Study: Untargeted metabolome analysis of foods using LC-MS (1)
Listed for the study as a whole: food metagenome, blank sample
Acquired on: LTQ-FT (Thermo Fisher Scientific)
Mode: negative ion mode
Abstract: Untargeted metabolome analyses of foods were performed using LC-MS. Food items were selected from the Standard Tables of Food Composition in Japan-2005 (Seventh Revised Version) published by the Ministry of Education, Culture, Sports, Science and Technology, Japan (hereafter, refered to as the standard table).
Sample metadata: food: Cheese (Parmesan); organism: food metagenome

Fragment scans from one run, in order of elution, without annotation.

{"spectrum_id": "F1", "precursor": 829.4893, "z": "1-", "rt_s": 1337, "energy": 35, "peak_list": [[512.4272,1],[542.4904,1],[639.4195,4],[755.6044,1],[768.5329,2],[785.5449,100]]}

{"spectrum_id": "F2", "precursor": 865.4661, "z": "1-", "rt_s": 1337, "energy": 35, "peak_list": [[417.3065,12],[639.3583,24],[669.3072,5],[704.8857,5],[736.1042,7],[736.8561,6],[807.1708,4],[820.2776,18],[822.5993,11],[829.9886,100],[830.7171,59],[836.3652,11]]}

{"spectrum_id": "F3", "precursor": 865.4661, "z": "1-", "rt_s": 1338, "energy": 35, "peak_list": [[488.3051,4],[557.2960,14],[610.1766,8],[668.7111,11],[781.1983,6],[821.0903,9],[829.4351,100],[830.4501,5],[831.5353,47],[858.5426,7]]}

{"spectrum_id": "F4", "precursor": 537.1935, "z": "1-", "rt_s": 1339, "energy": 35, "peak_list": [[183.9511,3],[201.9792,1],[219.9277,19],[226.1129,7],[244.0799,2],[316.1741,1],[329.1993,1],[333.9932,1],[344.9330,36],[346.0958,1],[354.0508,1],[376.2277,2],[387.2256,2],[418.1595,8],[421.4502,3],[436.1829,100],[446.8866,10],[490.9921,2],[501.3442,1],[518.6057,2],[519.3636,1]]}

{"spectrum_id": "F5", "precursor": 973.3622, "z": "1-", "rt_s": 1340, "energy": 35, "peak_list": [[537.3391,4],[579.3064,2],[597.3376,37],[698.2794,100],[823.4609,4],[883.2498,49]]}

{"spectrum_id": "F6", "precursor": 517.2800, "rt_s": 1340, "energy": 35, "peak_list": [[194.1794,46],[210.1976,17],[240.1949,100],[258.2038,24],[259.1828,16],[318.2759,6],[368.1655,26],[469.3558,7],[481.2314,13]]}

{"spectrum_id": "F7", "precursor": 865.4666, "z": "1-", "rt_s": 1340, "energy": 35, "peak_list": [[481.4830,3],[517.4276,1],[539.5508,6],[657.2722,3],[678.2448,3],[704.5955,5],[737.2846,5],[806.3077,1],[828.5488,2],[830.5690,100]]}

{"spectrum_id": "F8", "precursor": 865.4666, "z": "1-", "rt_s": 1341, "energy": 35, "peak_list": [[383.2452,3],[421.3208,9],[425.1504,5],[464.9824,5],[539.4557,2],[540.5562,11],[542.0724,17],[633.4786,3],[655.4734,6],[663.5609,5],[686.5339,3],[705.0803,4],[721.3601,3],[725.8809,2],[769.5707,2],[777.4072,5],[820.6319,7],[823.8192,5],[829.4509,100],[831.3080,18],[836.6066,14],[850.9496,4]]}

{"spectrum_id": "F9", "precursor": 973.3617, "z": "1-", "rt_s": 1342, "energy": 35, "peak_list": [[477.2075,1],[537.3324,4],[579.3927,2],[597.2863,36],[680.0745,2],[698.2556,100],[823.5283,3],[883.2429,47]]}

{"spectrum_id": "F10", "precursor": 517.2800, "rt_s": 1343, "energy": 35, "peak_list": [[194.2000,18],[195.0251,3],[215.1777,3],[228.0722,1],[238.0548,2],[240.1727,100],[259.1616,11],[276.1339,5],[280.3011,3],[360.3318,1],[368.3204,35],[380.4545,1],[402.4879,2],[469.4021,4],[471.0754,4],[473.4676,21],[499.7220,3],[500.4944,3]]}

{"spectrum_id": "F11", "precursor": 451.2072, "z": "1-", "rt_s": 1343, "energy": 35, "peak_list": [[238.2043,1],[268.2266,3],[289.7740,3],[365.7404,1],[405.0694,3],[407.0412,3],[415.3568,100],[432.4592,2],[433.2260,2]]}

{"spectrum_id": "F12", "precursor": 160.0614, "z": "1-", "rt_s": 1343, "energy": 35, "peak_list": [[72.0387,6],[72.9459,2],[87.9947,51],[97.9538,9],[114.0736,1],[115.9776,100],[141.9832,10]]}

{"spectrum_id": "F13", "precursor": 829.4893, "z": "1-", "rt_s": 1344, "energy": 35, "peak_list": [[542.4280,1],[639.4264,5],[640.4421,3],[767.6722,1],[768.5507,3],[785.5120,100],[786.5452,47],[811.4561,2],[812.5276,2]]}

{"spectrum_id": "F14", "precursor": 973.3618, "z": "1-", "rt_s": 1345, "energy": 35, "peak_list": [[477.2589,1],[537.3567,4],[579.1567,3],[597.3535,34],[680.1896,2],[698.2797,100],[823.2917,3],[883.2402,46]]}

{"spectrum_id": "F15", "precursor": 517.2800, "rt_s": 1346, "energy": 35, "peak_list": [[166.9084,4],[194.1461,15],[195.1034,2],[210.1141,6],[212.0595,2],[214.9988,2],[228.2303,3],[232.2660,1],[238.1723,8],[240.1472,100],[241.2511,2],[257.3085,1],[259.1767,9],[276.0353,6],[324.3606,2],[334.0795,1],[368.3035,35],[386.1022,2],[404.3688,1],[425.3034,4],[446.4267,1],[455.3611,1],[469.3211,4],[473.4636,26],[499.2054,3],[500.4560,1]]}

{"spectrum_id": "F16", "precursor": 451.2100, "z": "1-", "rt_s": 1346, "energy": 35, "peak_list": [[227.2856,1],[268.2753,1],[415.2993,100],[433.1800,1]]}

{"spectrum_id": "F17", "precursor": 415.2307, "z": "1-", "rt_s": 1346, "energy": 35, "peak_list": [[127.9987,8],[129.0351,2],[131.0821,1],[173.0943,4],[197.1394,1],[198.1629,1],[241.1095,100],[242.1395,34],[284.1406,71],[285.2519,28],[373.4471,1],[397.2440,40],[398.3950,24],[399.3622,2]]}

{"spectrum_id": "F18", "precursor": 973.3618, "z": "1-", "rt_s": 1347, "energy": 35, "peak_list": [[477.0959,3],[537.2634,2],[538.0903,2],[579.2140,3],[580.1537,4],[597.2903,41],[598.3287,38],[680.2045,1],[681.2086,3],[698.2883,100],[699.2710,89],[823.5621,2],[824.3922,4],[883.3093,34],[884.2816,52],[956.3290,2]]}

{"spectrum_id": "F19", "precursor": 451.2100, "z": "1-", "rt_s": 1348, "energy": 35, "peak_list": [[268.2462,2],[303.9740,1],[415.2869,100]]}

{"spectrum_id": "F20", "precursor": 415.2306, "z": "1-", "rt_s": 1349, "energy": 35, "peak_list": [[127.9940,8],[173.0804,3],[197.1777,3],[241.1484,100],[242.1331,23],[284.1436,62],[285.2500,15],[380.3608,1],[397.3122,42],[398.2852,17]]}

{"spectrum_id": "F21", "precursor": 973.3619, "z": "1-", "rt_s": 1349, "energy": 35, "peak_list": [[477.4324,1],[478.2949,1],[537.4489,2],[538.5481,1],[597.2746,32],[598.2438,13],[680.2851,2],[698.2560,100],[699.3841,45],[823.4639,2],[824.4747,1],[883.2513,43],[884.3141,29]]}

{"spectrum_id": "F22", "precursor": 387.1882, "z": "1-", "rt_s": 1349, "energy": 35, "peak_list": [[127.0912,1],[145.1097,8],[180.1030,1],[223.0869,15],[241.2349,5],[258.2308,3],[325.3222,2],[341.2573,3],[351.2574,10],[369.3032,100],[370.3252,1]]}

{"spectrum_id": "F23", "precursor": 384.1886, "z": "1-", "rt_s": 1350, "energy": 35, "peak_list": [[130.0415,3],[168.1034,2],[171.0135,26],[195.1158,5],[222.0597,4],[252.0774,1],[269.0700,1],[270.2288,8],[272.0312,2],[291.2641,3],[294.0086,3],[306.3112,1],[340.1567,2],[350.3063,17],[367.2256,100],[368.1790,1]]}

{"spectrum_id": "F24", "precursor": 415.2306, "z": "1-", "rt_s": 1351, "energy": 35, "peak_list": [[127.9872,8],[173.1227,3],[197.0954,2],[224.2388,1],[241.1523,100],[242.1414,30],[266.0806,1],[269.1750,1],[284.1331,61],[285.1846,22],[397.2744,46],[398.2835,18],[399.4170,2]]}

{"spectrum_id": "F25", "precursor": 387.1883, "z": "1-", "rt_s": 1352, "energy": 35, "peak_list": [[145.0779,9],[223.1144,13],[241.2031,5],[258.1359,2],[325.3187,1],[341.1195,2],[351.2236,7],[369.2518,100]]}

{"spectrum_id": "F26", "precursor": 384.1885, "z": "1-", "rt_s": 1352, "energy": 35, "peak_list": [[129.9978,3],[168.0619,2],[171.0059,24],[195.0434,3],[212.1683,3],[222.0830,2],[252.1717,3],[269.1609,3],[270.1469,6],[272.1503,3],[286.2962,1],[291.2879,5],[294.1046,3],[350.2164,21],[366.1394,2],[367.3041,100]]}

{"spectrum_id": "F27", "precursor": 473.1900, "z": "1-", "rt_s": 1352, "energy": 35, "peak_list": [[437.2898,100]]}

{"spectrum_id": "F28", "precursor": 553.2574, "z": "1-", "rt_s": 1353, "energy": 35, "peak_list": [[495.4140,1],[507.1116,1],[517.3657,100]]}

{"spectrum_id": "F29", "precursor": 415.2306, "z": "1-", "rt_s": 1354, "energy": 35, "peak_list": [[128.0162,7],[173.1397,4],[197.1925,3],[241.1447,100],[242.2042,2],[284.2153,64],[397.3065,35],[398.3163,2]]}

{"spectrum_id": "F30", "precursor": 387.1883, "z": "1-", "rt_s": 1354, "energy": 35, "peak_list": [[128.0349,2],[145.0158,9],[223.1328,20],[241.2049,5],[258.2319,2],[351.2255,10],[369.2321,100]]}
